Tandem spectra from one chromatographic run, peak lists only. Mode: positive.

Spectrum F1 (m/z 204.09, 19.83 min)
57.071, 18; 70.066, 3; 106.050, 4; 114.055, 20; 149.024, 100; 158.081, 33; 204.087, 90

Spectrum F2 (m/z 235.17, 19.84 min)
112.074, 3; 128.954, 23; 144.993, 15; 179.107, 4; 190.994, 4; 235.170, 100

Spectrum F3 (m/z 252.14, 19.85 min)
59.050, 7; 76.895, 4; 98.985, 100; 104.108, 57

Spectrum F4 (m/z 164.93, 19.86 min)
62.983, 14; 65.958, 3; 119.020, 20; 137.030, 7; 140.087, 3; 142.035, 69; 160.046, 13; 164.931, 100

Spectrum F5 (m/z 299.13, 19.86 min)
130.939, 36; 187.001, 100; 239.115, 9; 243.064, 10

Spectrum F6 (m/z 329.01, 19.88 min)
62.902, 2; 77.081, 3; 98.985, 100; 108.116, 3; 113.931, 3; 174.993, 32; 176.989, 12; 212.815, 4; 219.816, 3; 252.998, 11

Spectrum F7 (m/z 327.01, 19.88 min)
98.985, 100; 174.993, 53; 198.251, 3; 251.001, 13

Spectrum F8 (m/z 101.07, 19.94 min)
52.042, 2; 55.055, 18; 59.061, 100; 60.045, 4; 74.061, 4; 74.097, 5; 83.086, 26; 84.090, 2; 101.072, 7

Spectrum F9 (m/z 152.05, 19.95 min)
58.066, 13; 59.074, 22; 89.060, 1; 134.061, 1; 152.048, 100

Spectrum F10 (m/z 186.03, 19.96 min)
68.932, 5; 83.086, 11; 88.022, 100; 130.042, 5; 130.939, 9; 139.019, 5; 160.058, 5; 163.019, 90; 181.029, 82

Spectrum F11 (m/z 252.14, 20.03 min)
57.071, 4; 59.050, 7; 69.898, 4; 69.986, 4; 98.985, 100; 104.108, 55; 132.102, 7; 174.993, 8; 234.756, 5

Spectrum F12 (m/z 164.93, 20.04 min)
62.983, 14; 101.009, 5; 119.020, 25; 137.030, 5; 142.036, 62; 160.046, 7; 164.931, 100

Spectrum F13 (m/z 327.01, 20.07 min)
62.054, 2; 74.006, 2; 94.078, 2; 98.985, 100; 101.128, 2; 119.968, 2; 174.993, 35; 209.119, 2; 221.815, 3; 233.036, 2; 236.191, 3; 251.000, 18; 307.887, 2

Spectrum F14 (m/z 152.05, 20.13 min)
58.066, 13; 59.074, 19; 89.061, 1; 96.121, 1; 99.888, 1; 150.002, 1; 152.048, 100

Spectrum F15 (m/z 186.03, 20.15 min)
70.992, 4; 88.022, 98; 128.954, 8; 163.019, 100; 181.029, 87

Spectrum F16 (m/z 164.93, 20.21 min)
62.977, 2; 62.983, 16; 71.019, 2; 85.900, 3; 86.890, 3; 119.020, 19; 124.025, 4; 142.035, 59; 160.046, 6; 164.931, 100

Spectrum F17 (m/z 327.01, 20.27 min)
98.985, 100; 174.087, 3; 174.992, 42; 204.245, 2; 208.113, 3; 232.107, 3; 244.870, 2; 251.000, 23

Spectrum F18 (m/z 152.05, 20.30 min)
58.066, 12; 59.074, 19; 79.206, 1; 90.432, 1; 149.286, 1; 152.048, 100

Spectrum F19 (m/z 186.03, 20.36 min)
83.087, 6; 88.023, 91; 102.969, 6; 130.832, 4; 163.019, 100; 181.029, 73

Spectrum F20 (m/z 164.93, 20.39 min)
62.983, 12; 68.921, 2; 109.955, 3; 119.020, 23; 124.024, 3; 131.927, 3; 137.031, 3; 142.035, 58; 148.977, 3; 160.046, 15; 164.931, 100

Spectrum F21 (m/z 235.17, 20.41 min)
128.954, 22; 134.068, 3; 144.994, 10; 179.107, 4; 190.795, 3; 235.170, 100

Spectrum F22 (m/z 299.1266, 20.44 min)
57.071, 7; 127.854, 6; 130.939, 46; 136.019, 6; 138.900, 7; 187.001, 100; 239.115, 7; 243.065, 15; 294.129, 6

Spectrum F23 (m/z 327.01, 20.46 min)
50.921, 2; 98.985, 100; 171.148, 3; 172.930, 3; 174.993, 50; 251.002, 15

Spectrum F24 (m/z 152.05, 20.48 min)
58.066, 15; 59.074, 22; 134.061, 1; 152.048, 100

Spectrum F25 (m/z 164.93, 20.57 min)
62.983, 18; 69.961, 3; 119.020, 16; 131.967, 3; 137.029, 6; 142.035, 64; 160.046, 8; 164.930, 100

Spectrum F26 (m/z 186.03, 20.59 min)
83.086, 7; 88.022, 100; 105.049, 5; 108.985, 5; 130.939, 6; 163.019, 96; 181.029, 87

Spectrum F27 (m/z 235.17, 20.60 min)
76.977, 3; 77.048, 2; 128.954, 23; 138.159, 3; 144.994, 3; 179.107, 4; 204.857, 3; 235.170, 100

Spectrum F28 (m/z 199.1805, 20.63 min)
53.965, 1; 57.919, 1; 69.071, 17; 74.097, 100; 83.086, 2; 95.061, 3; 100.076, 29; 111.117, 22; 116.972, 2; 117.103, 2; 118.935, 2; 175.985, 13; 199.181, 67

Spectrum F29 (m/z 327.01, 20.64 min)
50.972, 2; 69.959, 2; 98.985, 100; 106.037, 2; 174.993, 38; 190.838, 2; 222.824, 2; 251.002, 17

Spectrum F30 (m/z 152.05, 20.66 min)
58.066, 17; 59.074, 21; 61.013, 1; 78.924, 1; 152.048, 100

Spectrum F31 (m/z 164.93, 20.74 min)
62.983, 14; 66.963, 2; 116.093, 3; 119.019, 22; 124.024, 4; 137.030, 6; 142.035, 51; 160.046, 12; 164.931, 100

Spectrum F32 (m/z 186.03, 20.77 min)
57.968, 4; 83.086, 7; 88.022, 100; 130.939, 6; 163.018, 82; 181.029, 82

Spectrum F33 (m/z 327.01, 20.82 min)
63.092, 2; 70.966, 2; 98.985, 100; 174.993, 43; 251.000, 11

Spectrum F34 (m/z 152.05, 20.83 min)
58.066, 17; 59.074, 25; 69.047, 1; 78.960, 1; 152.048, 100

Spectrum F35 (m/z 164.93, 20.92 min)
62.983, 8; 119.020, 19; 124.025, 4; 131.876, 4; 137.030, 5; 142.035, 75; 143.037, 5; 160.046, 8; 164.931, 100

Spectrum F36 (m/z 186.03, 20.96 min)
83.087, 18; 88.022, 94; 128.954, 5; 152.935, 4; 163.019, 94; 181.029, 100

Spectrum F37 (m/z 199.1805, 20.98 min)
54.060, 2; 60.082, 2; 69.071, 13; 74.097, 100; 83.086, 3; 95.061, 2; 100.076, 31; 105.863, 2; 111.117, 20; 116.916, 2; 119.963, 2; 175.986, 11; 199.181, 69

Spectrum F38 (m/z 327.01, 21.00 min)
56.966, 2; 62.940, 2; 98.985, 100; 144.108, 3; 174.993, 52; 251.001, 16

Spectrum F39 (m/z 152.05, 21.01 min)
58.066, 15; 59.074, 22; 76.042, 1; 89.061, 2; 152.048, 100

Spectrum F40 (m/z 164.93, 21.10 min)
62.983, 16; 119.020, 18; 124.025, 5; 137.031, 5; 142.035, 60; 160.046, 15; 164.931, 100

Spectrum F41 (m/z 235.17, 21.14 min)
55.051, 2; 128.954, 26; 144.993, 6; 235.170, 100

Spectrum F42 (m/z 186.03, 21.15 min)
83.087, 8; 88.022, 100; 128.954, 6; 135.020, 4; 163.019, 89; 181.029, 79

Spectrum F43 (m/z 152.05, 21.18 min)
52.969, 1; 58.066, 15; 59.074, 22; 67.918, 1; 94.078, 1; 96.069, 1; 134.060, 1; 152.048, 100

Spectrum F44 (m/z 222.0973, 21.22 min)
98.977, 6; 103.040, 5; 158.013, 6; 158.082, 9; 164.930, 6; 176.092, 60; 186.077, 21; 198.986, 8; 222.098, 100

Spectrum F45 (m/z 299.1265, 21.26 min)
50.057, 4; 57.071, 7; 60.008, 6; 129.081, 6; 130.939, 45; 137.821, 6; 187.002, 100; 239.113, 11; 243.067, 10

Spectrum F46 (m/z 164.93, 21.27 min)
62.983, 15; 119.020, 21; 124.025, 5; 125.162, 4; 137.030, 5; 142.035, 66; 143.037, 5; 160.046, 7; 164.931, 100

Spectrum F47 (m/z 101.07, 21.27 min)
55.055, 16; 58.066, 3; 59.061, 100; 60.046, 2; 68.894, 2; 72.082, 2; 74.061, 4; 74.097, 9; 83.086, 32; 84.082, 2; 84.090, 3; 101.072, 2

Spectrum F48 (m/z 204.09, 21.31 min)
57.071, 8; 70.066, 7; 71.067, 3; 103.040, 4; 114.056, 19; 149.024, 100; 157.049, 4; 158.081, 24; 187.005, 4; 204.087, 83

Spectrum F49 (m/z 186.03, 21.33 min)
57.071, 3; 83.087, 16; 88.022, 88; 105.048, 6; 130.939, 7; 163.019, 100; 181.029, 98

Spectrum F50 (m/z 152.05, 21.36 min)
58.066, 17; 59.074, 20; 129.130, 1; 152.048, 100

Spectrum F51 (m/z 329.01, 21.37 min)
73.881, 2; 75.044, 2; 98.985, 100; 114.857, 2; 174.993, 38; 176.990, 11; 212.830, 3; 251.001, 5; 252.998, 11; 278.172, 3

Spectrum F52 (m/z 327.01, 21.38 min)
78.110, 3; 94.868, 3; 98.985, 100; 116.883, 3; 126.022, 3; 174.993, 46; 251.001, 17

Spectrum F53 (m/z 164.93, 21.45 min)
57.013, 2; 62.983, 14; 80.956, 3; 119.020, 19; 124.025, 4; 130.060, 3; 137.030, 3; 142.035, 57; 160.046, 13; 164.931, 100

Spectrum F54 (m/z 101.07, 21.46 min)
50.998, 1; 55.055, 12; 58.066, 3; 59.061, 100; 60.045, 4; 74.061, 9; 74.097, 4; 77.987, 2; 83.087, 25; 84.090, 4; 97.009, 2; 101.072, 4

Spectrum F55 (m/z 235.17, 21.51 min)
57.071, 2; 128.954, 29; 144.994, 13; 179.107, 4; 203.010, 3; 235.170, 100

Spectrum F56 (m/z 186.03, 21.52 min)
83.087, 8; 87.045, 4; 88.022, 98; 93.935, 5; 130.939, 8; 142.068, 4; 145.978, 4; 163.019, 100; 181.029, 76

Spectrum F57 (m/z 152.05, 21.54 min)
58.066, 16; 59.074, 19; 63.970, 1; 89.061, 1; 134.061, 1; 135.059, 1; 135.953, 1; 152.048, 100

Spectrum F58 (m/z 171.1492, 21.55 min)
72.045, 28; 83.086, 8; 89.072, 55; 171.150, 100

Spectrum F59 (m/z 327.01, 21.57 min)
60.979, 2; 86.877, 3; 98.985, 100; 174.992, 47; 177.154, 2; 251.000, 17

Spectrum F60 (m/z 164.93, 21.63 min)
62.983, 22; 119.020, 21; 137.029, 3; 142.035, 63; 143.037, 5; 160.046, 7; 164.931, 100

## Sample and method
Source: Geodermatophilaceae_bacterium
Instrument: Q Exactive
Preparation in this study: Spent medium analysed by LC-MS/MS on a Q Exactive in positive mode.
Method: Q Exactive, positive mode, LC-MS/MS
Material: spent medium
Strain: URHB0062
Treatment: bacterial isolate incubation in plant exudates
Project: Avena isolates exudates uptake
